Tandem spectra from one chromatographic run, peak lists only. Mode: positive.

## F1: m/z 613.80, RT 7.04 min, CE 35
(595.27 1000)
(572.81 668)
(600.39 606)
(418.19 294)
(557.90 292)
(605.41 286)
(523.10 217)
(610.61 142)
(547.65 92)

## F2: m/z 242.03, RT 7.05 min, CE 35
(200.88 1000)
(186.01 43)
(218.51 38)
(169.98 35)
(181.27 35)

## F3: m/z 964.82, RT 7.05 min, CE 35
(964.96 1000)
(528.83 525)
(257.05 485)

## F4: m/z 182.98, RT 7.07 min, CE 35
(141.83 1000)

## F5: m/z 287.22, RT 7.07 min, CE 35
(237.87 1000)
(196.87 625)
(268.79 609)
(199.04 581)
(244.21 534)
(245.79 331)
(138.75 286)
(213.18 131)

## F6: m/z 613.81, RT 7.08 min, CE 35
(577.94 1000)
(549.34 854)
(590.82 619)

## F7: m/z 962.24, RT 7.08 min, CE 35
(591.61 1000)
(301.38 536)

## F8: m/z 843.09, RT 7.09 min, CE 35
(555.17 1000)
(363.77 550)
(371.26 468)

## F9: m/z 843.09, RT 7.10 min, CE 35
(815.22 1000)
(822.26 344)
(806.38 343)
(817.26 167)

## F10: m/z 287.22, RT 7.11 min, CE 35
(269.16 1000)
(224.84 759)
(199.02 695)
(241.17 349)
(278.86 308)
(245.93 305)
(229.25 275)
(227.22 269)
(187.12 249)
(189.09 142)
(223.01 132)
(148.91 117)
(226.10 117)
(250.99 111)
(163.11 110)
(174.80 70)
(245.04 66)

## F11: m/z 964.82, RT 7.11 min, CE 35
(947.00 1000)
(266.99 393)

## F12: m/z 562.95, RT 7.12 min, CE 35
(541.97 1000)
(515.64 567)
(521.87 566)
(502.21 423)
(380.08 399)
(539.74 224)
(526.25 159)
(532.81 147)

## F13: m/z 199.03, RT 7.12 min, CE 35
(158.01 1000)
(82.87 472)
(181.26 386)
(163.12 367)
(96.98 334)
(110.18 242)
(120.95 207)
(80.93 149)
(141.86 147)
(107.02 112)
(128.17 111)
(71.97 102)
(70.94 100)
(110.95 86)
(140.06 85)
(95.14 82)
(121.94 73)
(114.20 72)
(100.07 68)
(126.09 65)
(98.13 59)
(156.09 59)
(79.09 40)
(108.13 39)
(152.99 37)
(99.01 36)

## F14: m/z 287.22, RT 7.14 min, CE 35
(266.50 1000)
(199.04 500)
(246.19 392)
(172.37 389)
(227.07 284)
(224.87 241)
(111.07 201)
(173.29 198)
(163.08 188)
(206.88 165)
(185.38 149)
(203.21 88)

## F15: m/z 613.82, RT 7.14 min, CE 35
(572.38 1000)
(588.54 437)
(537.90 349)
(495.70 259)
(570.58 170)
(357.37 170)
(582.10 132)
(310.04 119)

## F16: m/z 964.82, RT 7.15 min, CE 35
(557.82 1000)
(639.15 998)

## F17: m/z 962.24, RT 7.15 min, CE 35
(962.49 1000)
(855.41 676)
(483.21 506)

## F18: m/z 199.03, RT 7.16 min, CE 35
(158.02 1000)
(83.05 395)
(122.14 361)
(96.86 237)
(92.90 209)
(110.68 198)
(123.03 197)
(154.99 192)
(99.92 187)
(70.03 178)
(114.06 166)
(79.85 125)
(125.12 125)
(150.97 117)
(94.99 110)
(107.02 102)
(181.25 101)
(170.02 88)
(80.93 84)
(91.96 83)
(97.54 78)
(156.47 56)
(170.92 51)
(121.06 51)
(70.96 47)

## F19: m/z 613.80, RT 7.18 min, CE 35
(577.18 1000)
(419.31 549)
(155.69 379)

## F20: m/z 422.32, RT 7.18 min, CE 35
(390.84 1000)
(401.38 511)
(386.78 143)
(393.95 139)
(281.30 82)
(345.03 47)

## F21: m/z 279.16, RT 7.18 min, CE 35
(204.96 1000)
(166.96 173)
(232.82 157)
(195.04 55)
(256.12 51)
(200.98 51)

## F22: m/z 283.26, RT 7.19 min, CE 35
(265.18 1000)
(241.95 504)
(247.23 501)
(241.24 123)
(225.19 101)
(213.05 97)
(123.16 87)
(227.24 82)
(95.05 70)
(239.23 66)
(137.04 61)
(165.18 59)
(239.85 49)
(177.32 46)
(209.04 39)
(268.00 37)
(237.09 37)
(202.86 36)
(252.66 34)
(170.92 30)

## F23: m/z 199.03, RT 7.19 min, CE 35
(158.05 1000)
(181.24 458)
(97.01 219)
(121.08 218)
(184.39 189)
(155.01 158)
(135.30 147)
(128.33 134)
(82.69 132)
(110.94 127)
(114.11 124)
(161.05 111)
(70.11 86)
(98.41 77)
(129.02 76)
(86.01 70)
(92.99 62)
(112.04 62)
(107.20 54)
(125.14 53)
(163.43 44)
(99.99 35)

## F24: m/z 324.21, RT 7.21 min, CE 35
(268.25 1000)

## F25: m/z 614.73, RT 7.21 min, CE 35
(539.51 1000)
(597.60 963)
(372.09 759)
(525.34 624)
(591.56 547)
(578.27 495)
(230.19 486)
(524.63 357)
(355.95 268)
(570.84 265)
(527.97 250)
(471.11 189)

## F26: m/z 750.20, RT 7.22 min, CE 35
(732.34 1000)
(423.33 935)
(679.28 512)
(414.56 453)
(722.94 425)
(431.20 398)
(634.74 342)

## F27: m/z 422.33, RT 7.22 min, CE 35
(390.97 1000)
(380.81 137)
(422.66 118)
(375.87 87)
(408.43 78)
(402.06 72)
(387.10 72)
(366.56 48)
(412.82 42)
(404.95 33)

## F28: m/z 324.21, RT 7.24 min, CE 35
(268.16 1000)

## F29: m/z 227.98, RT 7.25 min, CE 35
(186.85 1000)

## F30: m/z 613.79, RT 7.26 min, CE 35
(355.12 1000)
(521.83 731)
(569.00 576)
(595.08 498)
(535.22 457)
(485.89 274)
(577.21 265)
(269.16 249)
(574.89 231)

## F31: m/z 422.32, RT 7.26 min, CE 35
(391.26 1000)
(390.60 526)
(376.97 345)
(378.60 286)
(356.79 226)
(406.88 189)
(144.93 145)
(304.85 137)

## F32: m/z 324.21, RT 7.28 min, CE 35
(268.13 1000)

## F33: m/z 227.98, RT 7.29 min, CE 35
(186.89 1000)

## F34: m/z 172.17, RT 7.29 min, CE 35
(130.90 1000)
(154.13 168)
(88.96 48)
(126.07 37)

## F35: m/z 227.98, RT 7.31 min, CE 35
(186.85 1000)
(209.86 64)

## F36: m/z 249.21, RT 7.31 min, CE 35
(172.94 1000)
(114.88 448)
(116.80 214)
(175.03 130)
(230.82 101)
(100.89 57)
(159.00 54)
(202.69 47)
(207.77 33)

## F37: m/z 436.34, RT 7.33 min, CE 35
(391.02 1000)
(395.20 371)
(260.07 163)
(183.46 80)

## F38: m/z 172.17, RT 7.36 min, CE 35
(130.81 1000)
(148.71 46)
(153.99 40)
(154.98 36)
(125.94 31)

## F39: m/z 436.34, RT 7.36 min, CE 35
(391.07 1000)
(278.89 66)
(419.07 43)

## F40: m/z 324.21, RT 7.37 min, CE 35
(269.19 1000)
(268.19 265)
(213.17 36)

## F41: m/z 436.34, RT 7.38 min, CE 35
(390.99 1000)

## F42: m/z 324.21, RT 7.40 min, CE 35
(269.18 1000)
(268.20 241)

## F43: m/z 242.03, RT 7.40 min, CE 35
(200.75 1000)
(209.90 136)
(163.21 128)
(218.60 124)
(230.63 69)
(192.19 48)
(136.11 46)
(204.31 38)
(181.93 37)
(224.45 36)

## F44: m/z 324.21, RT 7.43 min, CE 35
(269.28 1000)
(268.11 265)
(225.26 30)

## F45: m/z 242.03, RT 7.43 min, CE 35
(200.87 1000)
(233.25 60)
(210.10 51)
(218.71 39)

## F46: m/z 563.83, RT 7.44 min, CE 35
(545.80 1000)
(527.45 732)
(546.80 596)
(313.16 572)
(533.63 497)
(517.00 325)
(501.79 311)
(518.05 300)
(232.82 299)
(550.80 262)
(556.95 154)
(405.73 143)

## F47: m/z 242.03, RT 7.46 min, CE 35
(200.81 1000)
(121.12 100)
(224.07 95)
(210.13 58)
(136.00 44)
(232.81 35)

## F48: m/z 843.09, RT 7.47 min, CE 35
(720.28 1000)
(812.37 899)
(842.96 479)
(834.04 423)

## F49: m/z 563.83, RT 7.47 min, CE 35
(554.81 1000)
(535.75 775)
(323.62 535)
(545.83 98)

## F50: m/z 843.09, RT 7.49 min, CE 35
(824.78 1000)
(825.62 245)
(719.25 227)
(835.00 224)
(769.00 215)
(426.27 137)

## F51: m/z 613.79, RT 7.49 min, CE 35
(250.50 1000)
(566.93 316)
(577.95 304)
(594.50 278)
(586.35 274)
(356.50 239)
(562.61 229)
(576.88 228)
(582.91 201)
(217.05 175)
(595.85 165)
(599.02 138)
(534.30 107)
(596.50 94)
(567.63 51)

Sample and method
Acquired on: LTQ-FT (Thermo Fisher Scientific)
This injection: blank or medium control
Title: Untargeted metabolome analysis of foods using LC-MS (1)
